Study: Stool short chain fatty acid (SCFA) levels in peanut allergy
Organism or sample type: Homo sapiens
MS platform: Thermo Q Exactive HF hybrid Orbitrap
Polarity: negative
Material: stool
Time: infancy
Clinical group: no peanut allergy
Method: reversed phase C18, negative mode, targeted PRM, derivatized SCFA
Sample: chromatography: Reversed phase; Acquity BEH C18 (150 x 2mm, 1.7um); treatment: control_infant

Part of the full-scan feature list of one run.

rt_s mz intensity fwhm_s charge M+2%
402 199.0388 2.8e4 16 - -
402 174.0246 2.8e4 13 - -
402 185.0674 2.8e4 6 - -
402 278.1260 2.5e4 3 - -
402 233.1155 2.3e4 3 - -
402 152.0014 2.2e4 4 - -
402 241.1206 2.2e4 6 - -
402 236.9291 4.2e4 4 - -
402 184.0510 3.2e4 3 - -
402 232.9317 2.5e4 6 - -
402 162.8926 2.1e4 4 - -
403 316.9480 2.5e4 6 - -
403 362.8758 2.5e4 4 - -
404 492.1814 2.4e4 5 - -
404 263.1046 2.3e4 5 - -
404 154.0402 2.1e4 3 - -
404 231.0519 2.0e4 2 - -
404 303.0850 2.8e4 8 - -
404 322.1060 2.7e4 9 - -
404 208.9340 2.7e4 5 - -
404 283.1314 2.4e4 3 - -
404 167.0203 2.4e4 7 - -
405 236.9292 4.1e4 7 - -
405 152.9246 2.7e4 3 - -
405 199.8045 4.8e4 6 - -
405 180.9228 3.1e4 2 - -
405 371.9012 2.8e4 6 - -
405 196.8845 2.5e4 6 - -
405 238.9315 2.4e4 2 - -
405 197.9227 2.0e4 1 - -
406 191.0762 2.5e4 5 - -
406 279.1213 2.7e4 4 - -
406 256.1204 2.5e4 6 - -
406 199.0834 2.4e4 7 - -
407 174.0302 4.9e4 13 - -
407 294.1211 4.0e4 20 - -
407 304.1165 3.9e4 44 - -
407 259.0839 3.8e4 17 - -
407 235.0737 3.5e4 9 - -
407 260.0902 3.4e4 25 - -
